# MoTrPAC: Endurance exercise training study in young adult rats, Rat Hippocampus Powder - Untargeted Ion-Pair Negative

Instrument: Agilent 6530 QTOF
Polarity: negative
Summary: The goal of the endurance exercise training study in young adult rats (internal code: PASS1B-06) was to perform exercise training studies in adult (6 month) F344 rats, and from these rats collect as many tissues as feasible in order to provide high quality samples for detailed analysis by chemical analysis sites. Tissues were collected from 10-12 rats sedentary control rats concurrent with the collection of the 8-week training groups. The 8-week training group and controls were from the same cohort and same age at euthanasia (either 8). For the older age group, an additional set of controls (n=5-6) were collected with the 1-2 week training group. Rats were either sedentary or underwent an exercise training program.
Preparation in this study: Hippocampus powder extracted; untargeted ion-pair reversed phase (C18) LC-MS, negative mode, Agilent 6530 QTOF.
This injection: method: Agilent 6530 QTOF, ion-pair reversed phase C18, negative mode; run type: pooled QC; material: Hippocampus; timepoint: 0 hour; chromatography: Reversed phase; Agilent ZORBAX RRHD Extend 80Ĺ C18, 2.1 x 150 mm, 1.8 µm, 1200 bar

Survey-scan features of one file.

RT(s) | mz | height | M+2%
343 | 326.111 | 2.7e3 | -
344 | 805.985 | 4.5e3 | -
344 | 690.023 | 1.5e3 | -
344 | 141.017 | 1.3e3 | -
344 | 699.039 | 1.3e3 | -
344 | 111.009 | 1.2e3 | -
344 | 815.040 | 9.5e2 | -
345 | 961.992 | 4.6e3 | -
345 | 1096.026 | 3.8e3 | -
345 | 965.999 | 3.4e3 | 12
345 | 1094.010 | 2.7e3 | -
345 | 1062.015 | 2.5e3 | -
345 | 516.007 | 2.3e3 | -
345 | 1112.021 | 2.0e3 | -
345 | 645.121 | 1.4e3 | -
345 | 174.016 | 1.2e3 | -
345 | 1079.941 | 1.1e3 | -
345 | 721.965 | 9.9e2 | -
348 | 925.265 | 9.9e2 | -
349 | 196.028 | 1.2e3 | -
350 | 367.052 | 1.2e3 | -
350 | 401.058 | 1.1e3 | -
351 | 1033.988 | 1.5e3 | -
351 | 505.134 | 1.3e3 | -
352 | 1040.038 | 2.6e3 | -
352 | 540.118 | 2.1e3 | -
352 | 671.123 | 1.8e3 | -
352 | 535.027 | 1.3e3 | -
352 | 1024.981 | 1.3e3 | -
352 | 57.035 | 1.1e3 | -
352 | 330.080 | 1.1e3 | -
353 | 147.030 | 4.5e3 | -
353 | 102.976 | 2.8e3 | -
353 | 87.009 | 2.5e3 | -
353 | 522.107 | 2.4e3 | -
353 | 738.163 | 2.0e3 | -
353 | 1135.337 | 1.9e3 | 36
353 | 553.040 | 1.2e3 | -
353 | 940.001 | 9.9e2 | -
353 | 484.130 | 9.5e2 | -
354 | 429.059 | 3.5e3 | -
355 | 298.024 | 4.0e3 | -
355 | 526.036 | 1.7e3 | -
355 | 383.046 | 1.0e3 | -
355 | 484.090 | 1.0e3 | -
356 | 722.990 | 4.5e3 | -
356 | 504.052 | 3.1e3 | -
356 | 1017.970 | 2.7e3 | -
356 | 820.964 | 2.3e3 | -
356 | 444.819 | 2.2e3 | -
356 | 624.014 | 2.1e3 | -
356 | 759.723 | 1.5e3 | -
356 | 857.701 | 1.4e3 | -
356 | 583.070 | 1.1e3 | -
357 | 560.141 | 4.5e3 | -
357 | 412.882 | 4.3e3 | -
357 | 541.789 | 4.1e3 | -
357 | 888.630 | 3.2e3 | -
357 | 443.813 | 2.1e3 | -
357 | 414.859 | 2.0e3 | -
357 | 610.813 | 1.7e3 | -
357 | 790.654 | 1.6e3 | -
357 | 737.743 | 1.5e3 | -
357 | 778.023 | 1.3e3 | -
357 | 782.806 | 1.2e3 | -
357 | 602.028 | 1.0e3 | -
358 | 684.832 | 2.4e3 | -
358 | 512.834 | 2.0e3 | -
358 | 196.950 | 1.6e3 | -
358 | 828.747 | 1.4e3 | -
358 | 608.835 | 1.0e3 | -
359 | 526.824 | 4.3e3 | -
359 | 716.137 | 3.3e3 | -
359 | 510.860 | 1.7e3 | -
359 | 216.928 | 1.5e3 | -
359 | 388.064 | 1.3e3 | -
360 | 314.906 | 3.4e3 | -
360 | 618.162 | 3.3e3 | -
360 | 836.097 | 2.0e3 | -
360 | 590.096 | 1.3e3 | -
360 | 934.076 | 1.2e3 | -
360 | 897.980 | 1.1e3 | -
361 | 956.975 | 3.8e3 | -
361 | 842.736 | 3.3e3 | -
361 | 956.677 | 1.6e3 | -
362 | 630.818 | 4.3e3 | -
362 | 646.784 | 2.3e3 | -
362 | 728.794 | 2.2e3 | -
364 | 428.848 | 2.2e3 | -
364 | 762.732 | 1.2e3 | -
364 | 858.702 | 1.0e3 | -
365 | 532.841 | 3.8e3 | -
365 | 962.697 | 1.2e3 | -
366 | 652.801 | 1.8e3 | -
366 | 750.778 | 1.8e3 | -
366 | 434.864 | 1.5e3 | -
366 | 848.753 | 1.1e3 | -
366 | 553.139 | 1.1e3 | -
367 | 864.718 | 2.3e3 | -
367 | 124.992 | 1.7e3 | -
367 | 611.145 | 1.4e3 | -
367 | 548.810 | 1.2e3 | -
367 | 766.745 | 1.1e3 | -
367 | 137.892 | 1.0e3 | -
368 | 135.895 | 2.0e3 | -
368 | 554.825 | 1.1e3 | -
370 | 456.010 | 1.5e3 | 66
370 | 792.871 | 1.1e3 | -
371 | 476.958 | 2.8e3 | -
371 | 694.893 | 2.6e3 | -
371 | 574.935 | 2.4e3 | -
371 | 688.876 | 1.4e3 | -
371 | 155.865 | 1.3e3 | -
371 | 590.902 | 1.2e3 | -
371 | 786.854 | 1.1e3 | -
372 | 970.890 | 2.4e3 | -
372 | 596.916 | 2.2e3 | -
372 | 378.982 | 1.4e3 | -
372 | 1074.882 | 1.1e3 | -
372 | 710.863 | 9.4e2 | -
373 | 736.987 | 3.4e3 | -
373 | 856.947 | 3.1e3 | -
373 | 850.930 | 1.7e3 | -
373 | 356.999 | 1.6e3 | -
373 | 872.912 | 1.3e3 | -
373 | 654.979 | 1.2e3 | -
373 | 928.793 | 1.0e3 | -
374 | 779.081 | 3.2e3 | -
374 | 541.035 | 3.0e3 | -
374 | 1083.075 | 2.7e3 | -
374 | 976.905 | 2.2e3 | -
374 | 1018.999 | 2.2e3 | -
374 | 878.930 | 1.6e3 | -
374 | 808.836 | 1.5e3 | -
374 | 752.953 | 1.3e3 | -
374 | 814.853 | 1.2e3 | -
374 | 1090.850 | 1.1e3 | -
375 | 1061.092 | 4.4e3 | -
375 | 758.969 | 4.0e3 | -
375 | 921.022 | 2.9e3 | -
375 | 899.040 | 2.0e3 | -
375 | 1181.052 | 1.6e3 | -
375 | 1132.943 | 1.6e3 | -
375 | 660.993 | 1.3e3 | -
375 | 153.868 | 1.3e3 | -
375 | 1138.956 | 1.3e3 | -
375 | 1096.866 | 9.8e2 | -
376 | 958.974 | 1.6e3 | -
376 | 915.006 | 1.2e3 | -
376 | 823.044 | 1.0e3 | -
379 | 358.948 | 1.3e3 | -
379 | 1012.982 | 1.3e3 | -
379 | 1034.967 | 1.1e3 | -
379 | 199.804 | 1.1e3 | -
380 | 1040.981 | 1.4e3 | -
380 | 780.951 | 1.1e3 | -
381 | 195.811 | 2.0e3 | -
381 | 197.808 | 1.8e3 | -
381 | 774.938 | 1.1e3 | -
381 | 640.958 | 1.1e3 | -
382 | 1011.030 | 3.3e3 | -
386 | 243.968 | 1.2e3 | -
388 | 489.042 | 1.7e3 | -
392 | 328.938 | 1.0e3 | -
393 | 425.066 | 1.6e3 | -
394 | 89.025 | 3.8e3 | -
394 | 389.037 | 1.1e3 | -
395 | 419.050 | 2.8e3 | -
395 | 406.318 | 2.1e3 | -
395 | 531.063 | 1.3e3 | -
396 | 203.082 | 1.6e3 | -
396 | 501.052 | 1.1e3 | -
396 | 549.059 | 9.8e2 | -
398 | 116.929 | 1.4e3 | -
400 | 938.980 | 1.5e3 | -
400 | 744.989 | 1.4e3 | -
400 | 461.047 | 1.4e3 | -
400 | 550.993 | 1.3e3 | -
401 | 453.020 | 1.9e3 | -
401 | 754.952 | 1.8e3 | -
401 | 491.057 | 1.7e3 | -
401 | 917.000 | 1.6e3 | -
401 | 647.014 | 1.1e3 | -
401 | 380.986 | 1.1e3 | -
401 | 713.048 | 1.1e3 | -
401 | 970.927 | 9.4e2 | -
402 | 991.040 | 3.3e3 | -
402 | 797.046 | 3.2e3 | -
402 | 259.022 | 2.4e3 | -
402 | 1185.034 | 2.1e3 | -
402 | 1110.995 | 1.7e3 | -
402 | 1007.007 | 1.5e3 | -
402 | 401.025 | 1.4e3 | -
402 | 942.937 | 1.3e3 | -
402 | 834.994 | 1.2e3 | -
402 | 1104.984 | 1.2e3 | -
402 | 59.015 | 1.1e3 | -
402 | 813.014 | 9.9e2 | -
402 | 841.009 | 9.6e2 | -
402 | 962.944 | 9.4e2 | -
